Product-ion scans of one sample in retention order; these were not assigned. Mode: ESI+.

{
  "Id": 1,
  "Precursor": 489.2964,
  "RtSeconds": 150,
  "peakList": {"233.1308": 100,"211.1459": 89,"183.1501": 65,"261.1244": 53,"279.1357": 48,"136.0775": 42,"245.1275": 20,"70.0677": 20,"263.1366": 20,"374.2099": 17,"262.1239": 16,"234.1271": 15,"376.1858": 14,"229.1540": 11,"116.0706": 11,"98.0655": 11,"86.0972": 9,"217.1390": 8,"212.1484": 8,"246.1772": 5,"280.1425": 5,"375.2050": 5}
}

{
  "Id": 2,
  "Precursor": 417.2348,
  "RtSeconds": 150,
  "peakList": {"155.0814": 100,"127.0885": 70,"120.0830": 27,"128.0899": 18,"121.0851": 12,"156.0929": 11,"103.0573": 11,"70.0703": 10,"264.1488": 9,"116.0743": 8,"263.1431": 8,"217.1432": 7,"274.1555": 6,"183.1257": 6,"248.2256": 6,"84.0865": 5,"169.0774": 5,"144.0935": 5,"147.1083": 5,"275.1516": 5,"308.0265": 5,"339.0878": 5}
}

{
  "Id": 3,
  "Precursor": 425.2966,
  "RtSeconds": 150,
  "peakList": {"211.1444": 100,"183.1482": 65,"169.1346": 52,"197.1287": 40,"116.0734": 26,"170.1379": 20,"212.1447": 19,"70.0666": 18,"312.1935": 16,"215.1403": 14,"185.1562": 13,"310.2087": 12,"86.0972": 11,"184.1587": 10,"307.0317": 9,"405.2109": 8,"213.1420": 7,"226.1452": 6,"294.9459": 6,"334.9923": 6,"369.1997": 5,"84.0807": 5}
}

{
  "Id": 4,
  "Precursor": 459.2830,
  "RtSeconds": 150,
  "peakList": {"360.1922": 100,"263.1386": 88,"361.1986": 24,"264.1414": 23,"169.1331": 19,"197.1286": 15,"195.1164": 11,"229.1537": 8,"98.0579": 8,"70.0658": 8,"166.0824": 6,"170.1376": 6,"205.0986": 5,"175.1226": 5,"126.0554": 4,"167.1189": 4,"246.1413": 4,"201.0875": 4,"348.1892": 4,"227.1143": 4,"294.1037": 4,"362.1995": 4}
}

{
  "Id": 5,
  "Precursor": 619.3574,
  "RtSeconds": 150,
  "peakList": {"244.1672": 100,"376.1697": 28,"341.1801": 25,"229.0968": 21,"488.2900": 11,"217.1375": 10,"473.2208": 9,"245.1516": 9,"233.1185": 9,"255.1419": 9,"444.7640": 9,"171.0724": 8,"209.1383": 8,"243.1405": 8,"332.1751": 8,"391.2369": 8,"475.2031": 8,"227.1157": 8,"259.0844": 8,"226.1548": 8,"423.9629": 8,"247.1523": 7}
}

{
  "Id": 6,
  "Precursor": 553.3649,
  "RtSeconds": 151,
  "peakList": {"229.1570": 100,"212.1042": 32,"325.1889": 19,"309.1476": 18,"440.2523": 17,"211.1454": 16,"183.1512": 15,"343.2008": 14,"230.1581": 11,"184.1090": 10,"167.0845": 10,"326.1811": 9,"195.0784": 9,"267.1371": 8,"70.0662": 6,"308.1580": 5,"239.1395": 5,"310.1557": 4,"441.2513": 3,"213.1052": 3}
}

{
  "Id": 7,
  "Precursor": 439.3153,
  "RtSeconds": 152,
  "peakList": {"229.1566": 100,"326.2088": 86,"183.1513": 56,"211.1452": 47,"230.1591": 10,"70.0663": 9,"327.2136": 8,"86.0996": 7,"195.1136": 7,"212.1455": 7,"116.0730": 6,"126.0555": 5,"184.1516": 4}
}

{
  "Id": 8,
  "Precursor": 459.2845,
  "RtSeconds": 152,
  "peakList": {"263.1421": 100,"360.1950": 76,"169.1344": 19,"264.1432": 13,"197.1267": 12,"361.1948": 11,"70.0655": 8,"98.0627": 8,"195.1114": 5,"138.0527": 5,"198.1367": 3,"213.1223": 3,"391.1950": 3}
}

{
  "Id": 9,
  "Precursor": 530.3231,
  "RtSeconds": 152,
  "peakList": {"229.1574": 100,"155.0770": 51,"286.1851": 23,"383.2322": 23,"287.1801": 20,"217.1261": 17,"183.1149": 16,"191.0830": 13,"228.1451": 12,"302.1538": 12,"130.0905": 12,"242.1873": 11,"431.2116": 11,"127.0867": 11,"103.0572": 11,"186.1026": 11,"197.1302": 11,"247.2023": 10,"257.1069": 10,"424.2646": 10,"351.0934": 10,"98.0280": 9}
}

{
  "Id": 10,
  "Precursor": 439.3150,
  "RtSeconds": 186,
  "peakList": {"325.0675": 100,"224.0827": 83,"246.0662": 36,"225.0713": 32,"260.1676": 30,"326.0708": 20,"247.0546": 19,"356.7105": 10,"395.7114": 9,"327.0660": 9,"295.1952": 8,"207.0553": 8,"197.0737": 8,"259.0605": 7,"232.1346": 7,"261.1631": 6,"211.1423": 6,"345.2213": 6,"396.2106": 5,"437.7354": 5,"385.1726": 5,"288.1899": 5}
}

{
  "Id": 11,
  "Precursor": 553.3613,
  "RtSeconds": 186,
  "peakList": {"229.1555": 100,"211.1451": 54,"324.2260": 16,"183.1511": 14,"212.1460": 10,"306.2167": 10,"230.1584": 9,"98.0596": 8,"204.1266": 6,"325.2299": 6,"293.1423": 5,"213.1391": 5,"126.0551": 5,"167.1518": 4,"441.0749": 4,"146.0279": 4,"200.0583": 4,"338.1961": 4,"342.2417": 4,"345.6566": 4,"86.0971": 4,"136.0753": 4}
}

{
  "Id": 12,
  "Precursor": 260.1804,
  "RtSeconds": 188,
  "peakList": {"175.0622": 100,"159.0683": 56,"162.0569": 32,"188.0772": 20,"176.0708": 17,"147.0732": 17,"202.0920": 14,"158.0595": 13,"173.0790": 10,"200.1125": 9,"160.0709": 8,"172.0817": 8,"198.0979": 8,"127.9981": 8,"146.0640": 7,"186.0888": 7,"242.1576": 7,"258.1439": 7}
}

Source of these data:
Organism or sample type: Pseudomonas aeruginosa
Instrument: microTOF LC
Preparation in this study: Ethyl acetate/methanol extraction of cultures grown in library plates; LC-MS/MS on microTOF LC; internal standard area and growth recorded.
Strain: PA14
Genotype: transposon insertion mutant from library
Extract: ethyl acetate/methanol
Study: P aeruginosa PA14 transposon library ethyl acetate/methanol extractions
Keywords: proteomics
